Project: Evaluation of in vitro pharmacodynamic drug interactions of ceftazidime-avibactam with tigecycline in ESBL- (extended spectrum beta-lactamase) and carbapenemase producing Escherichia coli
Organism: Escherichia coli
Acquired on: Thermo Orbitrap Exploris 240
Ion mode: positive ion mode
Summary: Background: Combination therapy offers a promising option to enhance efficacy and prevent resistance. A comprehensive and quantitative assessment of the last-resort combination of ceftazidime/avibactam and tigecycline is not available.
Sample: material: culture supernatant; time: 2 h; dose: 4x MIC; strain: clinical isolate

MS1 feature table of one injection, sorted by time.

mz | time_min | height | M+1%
197.1283 | 4.96 | 1.7e6 | -
372.1762 | 4.96 | 1.5e6 | -
310.1733 | 4.96 | 1.1e6 | -
489.2549 | 4.96 | 7.5e5 | -
257.1738 | 4.97 | 4.6e6 | 10
626.3972 | 4.97 | 1.6e6 | 36
171.1126 | 4.97 | 1.2e6 | -
143.1177 | 4.97 | 9.8e5 | -
64.0445 | 4.97 | 6.7e5 | -
388.1301 | 4.97 | 6.0e5 | -
234.1487 | 4.99 | 3.4e6 | 18
158.1174 | 4.99 | 2.7e6 | -
87.0933 | 4.99 | 1.5e6 | -
557.2962 | 4.99 | 7.3e5 | -
186.1123 | 4.99 | 6.5e5 | -
133.0987 | 5.00 | 3.5e6 | -
598.3224 | 5.00 | 1.3e6 | 46
374.1472 | 5.00 | 9.5e5 | -
256.1653 | 5.00 | 9.4e5 | -
367.1048 | 5.00 | 8.7e5 | -
330.2020 | 5.00 | 7.9e5 | -
351.1310 | 5.00 | 5.8e5 | -
132.1049 | 5.02 | 6.4e6 | -
380.2176 | 5.02 | 3.1e6 | 22
336.1914 | 5.02 | 2.3e6 | 22
492.2122 | 5.02 | 2.0e6 | 31
440.2134 | 5.02 | 1.0e6 | -
371.2649 | 5.02 | 9.5e5 | -
563.3542 | 5.02 | 8.0e5 | -
642.3484 | 5.02 | 6.6e5 | -
319.1158 | 5.02 | 6.4e5 | -
200.1643 | 5.03 | 3.1e6 | -
334.1757 | 5.03 | 2.6e6 | -
591.2801 | 5.03 | 1.7e6 | 35
86.0852 | 5.03 | 1.4e6 | -
160.1079 | 5.03 | 1.2e6 | -
447.2018 | 5.03 | 1.1e6 | -
599.3754 | 5.03 | 9.2e5 | -
255.1582 | 5.05 | 4.8e6 | -
70.0650 | 5.05 | 3.5e6 | -
132.0810 | 5.05 | 2.9e6 | -
195.1126 | 5.05 | 2.8e6 | -
393.2103 | 5.05 | 1.1e6 | -
228.4185 | 5.05 | 9.3e5 | -
293.1605 | 5.05 | 7.5e5 | -
63.5406 | 5.05 | 7.4e5 | -
636.3590 | 5.05 | 5.9e5 | -
132.1051 | 5.06 | 5.7e6 | -
230.1860 | 5.06 | 3.0e6 | 14
409.1843 | 5.06 | 2.5e6 | -
580.3332 | 5.06 | 2.3e6 | -
265.1456 | 5.06 | 1.4e6 | -
612.3051 | 5.06 | 1.2e6 | 32
725.3388 | 5.06 | 1.2e6 | 37
633.3594 | 5.08 | 3.8e6 | 34
72.0806 | 5.08 | 3.2e6 | -
624.3816 | 5.08 | 2.8e6 | 30
582.2948 | 5.08 | 1.5e6 | 29
564.3381 | 5.08 | 1.2e6 | -
254.1741 | 5.08 | 6.1e5 | -
673.3908 | 5.08 | 6.1e5 | -
372.2319 | 5.10 | 2.5e6 | 14
254.2177 | 5.10 | 5.7e5 | -
281.0986 | 5.11 | 1.1e6 | -
74.0599 | 5.13 | 4.2e6 | 7
302.2071 | 5.13 | 1.9e6 | -
390.1690 | 5.13 | 1.6e6 | -
371.2395 | 5.14 | 2.5e6 | 20
322.1758 | 5.14 | 7.2e5 | -
72.0806 | 5.16 | 3.5e6 | -
69.0697 | 5.16 | 1.5e6 | -
414.2343 | 5.16 | 6.0e5 | -
277.0848 | 5.16 | 5.6e5 | -
90.0548 | 5.17 | 3.4e6 | -
428.2500 | 5.17 | 1.4e6 | 24
440.2500 | 5.17 | 1.3e6 | 32
397.2554 | 5.17 | 1.3e6 | -
458.2281 | 5.17 | 1.1e6 | 28
321.1554 | 5.17 | 6.9e5 | -
243.1161 | 5.17 | 5.9e5 | -
646.3914 | 5.19 | 1.7e6 | 33
117.1021 | 5.19 | 7.3e5 | -
708.4279 | 5.20 | 6.7e5 | -
132.0654 | 5.22 | 1.1e6 | -
579.2988 | 5.22 | 7.8e5 | -
595.3265 | 5.23 | 6.5e6 | 28
240.1454 | 5.23 | 2.6e6 | 12
259.1440 | 5.23 | 1.8e6 | -
277.1677 | 5.23 | 1.1e6 | -
649.3911 | 5.23 | 9.0e5 | -
625.3373 | 5.23 | 8.6e5 | 41
118.0861 | 5.25 | 5.2e6 | -
358.1195 | 5.25 | 3.2e6 | 14
686.4226 | 5.25 | 2.7e6 | 43
342.1456 | 5.25 | 1.8e6 | 16
635.3754 | 5.25 | 1.6e6 | 32
84.0807 | 5.25 | 9.8e5 | -
265.1116 | 5.25 | 8.5e5 | -
398.1685 | 5.25 | 5.8e5 | -
593.3650 | 5.26 | 4.0e6 | 33
217.1369 | 5.26 | 2.4e6 | 13
245.1317 | 5.26 | 2.1e6 | -
639.3198 | 5.26 | 1.0e6 | -
276.1620 | 5.26 | 8.8e5 | -
181.0970 | 5.26 | 8.7e5 | -
299.2325 | 5.26 | 7.4e5 | -
360.2127 | 5.28 | 7.2e6 | 19
69.0698 | 5.28 | 3.7e6 | -
481.2652 | 5.28 | 3.7e6 | 31
525.3025 | 5.28 | 2.2e6 | 29
547.3266 | 5.28 | 1.9e6 | 21
449.2157 | 5.28 | 1.9e6 | 28
534.2950 | 5.28 | 1.7e6 | 21
548.3107 | 5.28 | 1.3e6 | -
664.4015 | 5.28 | 8.1e5 | -
545.3108 | 5.28 | 5.8e5 | 30
84.0807 | 5.30 | 1.4e6 | -
295.1759 | 5.30 | 1.3e6 | -
366.2021 | 5.30 | 1.2e6 | -
256.0967 | 5.30 | 1.1e6 | 17
637.3580 | 5.30 | 1.1e6 | 38
625.3909 | 5.30 | 8.3e5 | -
408.2127 | 5.30 | 7.4e5 | -
217.1476 | 5.31 | 7.4e5 | -
562.2897 | 5.31 | 5.9e5 | -
144.1017 | 5.33 | 1.9e6 | -
218.1515 | 5.33 | 8.2e5 | -
72.0807 | 5.34 | 6.8e6 | 5
159.1126 | 5.34 | 3.0e6 | -
213.1233 | 5.34 | 2.5e6 | 16
227.1389 | 5.34 | 1.5e6 | 17
293.1129 | 5.34 | 8.7e5 | -
171.1490 | 5.34 | 8.1e5 | -
356.2177 | 5.34 | 7.8e5 | -
382.2446 | 5.36 | 3.1e6 | 23
132.0982 | 5.36 | 2.4e6 | -
412.1842 | 5.36 | 7.9e5 | -
133.1078 | 5.36 | 7.3e5 | -
70.0650 | 5.37 | 3.6e6 | -
424.2075 | 5.37 | 1.7e6 | 24
72.0794 | 5.37 | 9.8e5 | -
300.1915 | 5.39 | 1.3e6 | -
691.4224 | 5.39 | 1.1e6 | 44
228.1764 | 5.39 | 7.7e5 | -
638.4227 | 5.40 | 3.0e6 | 38
546.3491 | 5.40 | 2.9e6 | 32
115.0865 | 5.40 | 1.9e6 | -
229.1676 | 5.40 | 1.3e6 | -
228.1630 | 5.40 | 1.2e6 | -
601.3913 | 5.40 | 1.2e6 | 37
610.3075 | 5.40 | 9.4e5 | 37
211.1440 | 5.42 | 5.0e6 | 14
577.3369 | 5.42 | 9.4e5 | 38
618.3237 | 5.42 | 8.0e5 | 42
433.2419 | 5.42 | 7.8e5 | -
580.3332 | 5.42 | 5.8e5 | -
340.1839 | 5.44 | 7.1e6 | 19
92.1101 | 5.44 | 4.2e6 | -
209.1032 | 5.44 | 3.1e6 | -
173.1283 | 5.44 | 2.6e6 | -
182.0922 | 5.44 | 1.6e6 | -
257.1606 | 5.44 | 9.4e5 | -
228.4176 | 5.44 | 8.2e5 | -
138.1155 | 5.44 | 6.1e5 | -
69.0698 | 5.45 | 7.1e6 | 8
479.2972 | 5.45 | 5.8e6 | 25
657.3784 | 5.45 | 5.3e6 | 33
178.0861 | 5.45 | 2.9e6 | -
673.3523 | 5.45 | 2.5e6 | 38
629.3859 | 5.45 | 2.0e6 | 29
603.3703 | 5.45 | 6.8e5 | -
454.2145 | 5.45 | 6.2e5 | -
416.2583 | 5.47 | 4.2e6 | -
421.1603 | 5.47 | 1.3e6 | 33
319.1990 | 5.47 | 1.0e6 | -
667.3682 | 5.47 | 8.3e5 | 48
350.1473 | 5.47 | 7.7e5 | -
384.1586 | 5.48 | 1.8e6 | 23
197.1283 | 5.48 | 1.1e6 | -
87.0933 | 5.48 | 8.7e5 | -
297.1555 | 5.48 | 7.0e5 | -
457.2634 | 5.48 | 6.7e5 | -
587.3756 | 5.48 | 5.8e5 | -
164.0705 | 5.50 | 5.7e6 | 10
116.0817 | 5.50 | 3.4e6 | -
453.2106 | 5.50 | 2.2e6 | -
566.3212 | 5.50 | 2.1e6 | 20
677.4069 | 5.50 | 1.5e6 | 35
132.1229 | 5.50 | 1.2e6 | -
437.2368 | 5.50 | 1.1e6 | -
132.1065 | 5.50 | 1.0e6 | -
430.2739 | 5.50 | 6.1e5 | -
612.3592 | 5.51 | 1.5e6 | 29
156.0420 | 5.51 | 1.4e6 | -
132.0812 | 5.51 | 1.0e6 | -
215.1332 | 5.51 | 7.3e5 | -
417.2610 | 5.51 | 6.5e5 | -
537.3387 | 5.51 | 5.9e5 | -
233.1606 | 5.53 | 4.1e6 | -
132.1051 | 5.53 | 1.9e6 | -
634.3438 | 5.53 | 1.4e6 | 35
343.2336 | 5.53 | 1.1e6 | 24
86.0983 | 5.53 | 9.6e5 | -
226.1460 | 5.53 | 9.0e5 | -
574.3440 | 5.53 | 7.6e5 | -
429.2704 | 5.54 | 2.2e6 | -
394.1970 | 5.54 | 1.7e6 | 21
221.0919 | 5.54 | 1.2e6 | -
226.1609 | 5.54 | 9.0e5 | -
330.2021 | 5.54 | 7.4e5 | -
84.0806 | 5.54 | 5.8e5 | -
150.0582 | 5.56 | 2.8e6 | -
227.1519 | 5.56 | 1.5e6 | -
511.2505 | 5.56 | 1.1e6 | 27
588.3018 | 5.56 | 9.0e5 | 40
585.3597 | 5.56 | 8.0e5 | -
209.1283 | 5.57 | 5.0e6 | 14
490.1847 | 5.57 | 8.8e5 | 31
640.4018 | 5.57 | 8.4e5 | -
159.0762 | 5.57 | 8.2e5 | -
322.1758 | 5.57 | 7.3e5 | -
139.1189 | 5.59 | 3.3e6 | -
575.3212 | 5.59 | 1.5e6 | 27
215.1428 | 5.59 | 1.4e6 | -
373.1602 | 5.59 | 1.3e6 | -
669.3592 | 5.60 | 8.7e5 | 44
215.1316 | 5.60 | 7.1e5 | -
444.2125 | 5.62 | 5.3e6 | 30
596.3394 | 5.62 | 1.9e6 | 33
212.1392 | 5.62 | 1.7e6 | -
182.0810 | 5.64 | 8.0e5 | -
589.3219 | 5.65 | 9.1e5 | 30
644.3311 | 5.65 | 7.6e5 | -
140.0680 | 5.65 | 5.7e5 | -
521.2599 | 5.67 | 7.3e5 | 35
344.1925 | 5.68 | 9.6e5 | 20
408.2127 | 5.68 | 7.0e5 | 29
122.0810 | 5.70 | 7.0e6 | -
358.1607 | 5.71 | 1.3e6 | 14
257.1468 | 5.71 | 8.1e5 | -
227.1024 | 5.73 | 5.0e6 | -
452.2499 | 5.73 | 3.2e6 | 23
378.2020 | 5.73 | 3.2e6 | 23
488.3185 | 5.73 | 2.0e6 | 24
216.1358 | 5.73 | 1.6e6 | -
236.1683 | 5.73 | 1.3e6 | -
255.1583 | 5.73 | 9.5e5 | -
454.2654 | 5.76 | 1.0e6 | -
377.1850 | 5.77 | 1.1e6 | 16
119.0831 | 5.77 | 8.2e5 | -
118.0888 | 5.79 | 1.6e6 | -
120.0903 | 5.79 | 8.5e5 | -
118.1038 | 5.79 | 5.9e5 | -
314.2183 | 5.81 | 4.6e6 | 19
431.2972 | 5.81 | 3.1e6 | 22
118.0834 | 5.81 | 1.4e6 | -
74.0598 | 5.81 | 6.1e5 | -
546.3491 | 5.82 | 4.0e6 | 28
577.2971 | 5.82 | 1.6e6 | 23
592.3330 | 5.82 | 9.9e5 | 27
215.1227 | 5.82 | 6.8e5 | -
215.1810 | 5.84 | 1.9e6 | -
228.4171 | 5.84 | 7.3e5 | -
320.1635 | 5.84 | 6.3e5 | -
70.0638 | 5.85 | 4.6e6 | 11
237.1233 | 5.85 | 4.2e6 | 14
329.1340 | 5.85 | 1.6e6 | -
118.0892 | 5.85 | 9.4e5 | -
340.1840 | 5.85 | 8.8e5 | -
356.1578 | 5.87 | 1.5e6 | -
169.1334 | 5.87 | 1.4e6 | -
447.2234 | 5.87 | 1.2e6 | 26
74.0599 | 5.87 | 7.7e5 | -
543.2652 | 5.87 | 7.0e5 | -
390.2344 | 5.87 | 5.7e5 | -
146.1174 | 5.88 | 3.8e6 | -
329.1492 | 5.88 | 1.5e6 | -
603.3705 | 5.88 | 9.9e5 | 32
403.2548 | 5.88 | 7.0e5 | -
374.2283 | 5.90 | 4.1e6 | 23
141.0657 | 5.90 | 2.6e6 | 7
441.2340 | 5.90 | 2.0e6 | 29
288.1914 | 5.90 | 1.7e6 | 14
588.3595 | 5.90 | 1.7e6 | 42
136.0755 | 5.90 | 7.0e5 | -
215.1554 | 5.90 | 5.8e5 | -
502.3231 | 5.91 | 1.3e6 | 26
215.1831 | 5.91 | 1.1e6 | -
500.2234 | 5.91 | 1.1e6 | 30
566.3174 | 5.93 | 1.5e6 | 35
182.0810 | 5.93 | 1.2e6 | 20
512.2708 | 5.93 | 6.1e5 | -
312.1317 | 5.93 | 5.9e5 | -
500.3074 | 5.94 | 2.9e6 | 26
574.3439 | 5.94 | 1.8e6 | 31
571.3442 | 5.94 | 1.8e6 | -
302.1497 | 5.94 | 1.5e6 | -
617.3860 | 5.94 | 1.3e6 | 38
352.1865 | 5.94 | 1.1e6 | -
611.3754 | 5.94 | 1.0e6 | 29
559.3442 | 5.94 | 1.0e6 | 26
136.0756 | 5.94 | 9.6e5 | -
488.3075 | 5.96 | 4.2e6 | 25
274.1760 | 5.96 | 3.4e6 | 13
495.2809 | 5.96 | 2.6e6 | 28
429.2704 | 5.96 | 2.0e6 | -
472.2846 | 5.96 | 1.3e6 | -
630.3161 | 5.96 | 1.0e6 | -
273.1556 | 5.96 | 8.9e5 | -
497.2602 | 5.96 | 8.2e5 | -
370.1736 | 5.96 | 7.0e5 | -
554.3178 | 5.96 | 5.6e5 | -
131.1178 | 5.98 | 5.9e6 | 7
397.2443 | 5.98 | 2.3e6 | -
76.0756 | 5.98 | 2.2e6 | -
144.1018 | 5.98 | 1.0e6 | -
217.0971 | 5.98 | 8.0e5 | -
213.1598 | 5.98 | 7.6e5 | -
357.2130 | 5.99 | 4.4e6 | 19
61.0105 | 5.99 | 1.2e6 | -
114.0912 | 5.99 | 1.1e6 | -
344.1450 | 5.99 | 9.6e5 | -
72.0806 | 6.01 | 2.2e6 | -
603.3164 | 6.01 | 7.8e5 | -
681.3841 | 6.01 | 6.5e5 | -
706.3795 | 6.01 | 5.7e5 | -
578.3212 | 6.02 | 2.7e6 | 32
471.2922 | 6.02 | 1.9e6 | 37
543.3129 | 6.02 | 1.7e6 | 28
643.3472 | 6.02 | 1.1e6 | 31
248.1105 | 6.02 | 1.1e6 | -
606.3159 | 6.02 | 6.2e5 | -
201.1233 | 6.04 | 7.2e6 | 12
699.3405 | 6.04 | 5.6e6 | 32
173.1283 | 6.04 | 5.3e6 | 9
721.3222 | 6.04 | 2.0e6 | 39
358.1606 | 6.04 | 1.6e6 | 18
248.1078 | 6.04 | 1.4e6 | -
355.1610 | 6.04 | 1.0e6 | -
61.7781 | 6.04 | 6.9e5 | -
66.2535 | 6.04 | 5.9e5 | -
192.1018 | 6.04 | 5.8e5 | -
471.2809 | 6.05 | 5.1e6 | -
511.2869 | 6.05 | 2.9e6 | 22
376.1535 | 6.05 | 7.4e5 | -
737.2960 | 6.05 | 7.1e5 | -
72.0795 | 6.05 | 6.2e5 | -
709.3786 | 6.05 | 5.6e5 | -
388.1300 | 6.07 | 7.3e6 | 17
372.1560 | 6.07 | 4.9e6 | -
129.1021 | 6.07 | 1.1e6 | -
150.0519 | 6.07 | 6.4e5 | -
520.2794 | 6.08 | 5.6e6 | 20
102.0548 | 6.08 | 3.8e6 | -
655.3143 | 6.08 | 3.5e6 | 30
150.0618 | 6.08 | 2.3e6 | -
150.0548 | 6.08 | 2.2e6 | -
575.3214 | 6.08 | 2.2e6 | 28
532.2795 | 6.08 | 2.0e6 | 29
138.0548 | 6.08 | 1.6e6 | -
677.2960 | 6.08 | 1.5e6 | 39
150.0826 | 6.08 | 7.1e5 | -
628.3001 | 6.08 | 6.5e5 | -
693.2697 | 6.08 | 6.1e5 | -
445.2653 | 6.08 | 5.7e5 | -
344.1038 | 6.10 | 4.9e6 | 12
328.1297 | 6.10 | 2.6e6 | -
657.3244 | 6.10 | 1.5e6 | 24
531.2953 | 6.10 | 1.4e6 | 29
611.2880 | 6.10 | 1.3e6 | 34
157.0970 | 6.10 | 1.2e6 | -
316.1975 | 6.10 | 1.1e6 | -
633.2699 | 6.10 | 7.4e5 | 38
133.0349 | 6.10 | 5.7e5 | -
591.3162 | 6.11 | 6.4e6 | 34
330.2020 | 6.11 | 4.3e6 | 18
378.2021 | 6.11 | 3.4e6 | 24
251.1137 | 6.11 | 1.5e6 | -
667.3771 | 6.11 | 1.4e6 | 29
400.1864 | 6.11 | 1.3e6 | -
613.2982 | 6.11 | 1.2e6 | -
286.1638 | 6.11 | 1.2e6 | -
151.0552 | 6.11 | 1.2e6 | -
508.2793 | 6.11 | 6.0e5 | -
61.0105 | 6.13 | 2.7e6 | -
151.0575 | 6.13 | 2.2e6 | -
183.1491 | 6.13 | 1.8e6 | -
519.2553 | 6.13 | 1.1e6 | 24
320.1966 | 6.13 | 1.0e6 | -
663.3704 | 6.13 | 8.7e5 | 49
615.3699 | 6.13 | 8.4e5 | -
226.0821 | 6.13 | 6.3e5 | -
511.2189 | 6.13 | 5.9e5 | -
308.1578 | 6.14 | 5.1e6 | 14
287.1732 | 6.14 | 3.1e6 | -
470.2969 | 6.14 | 3.0e6 | 19
211.1440 | 6.14 | 2.6e6 | 15
593.3261 | 6.14 | 2.3e6 | 28
138.0484 | 6.14 | 1.9e6 | -
556.3335 | 6.14 | 1.0e6 | 23
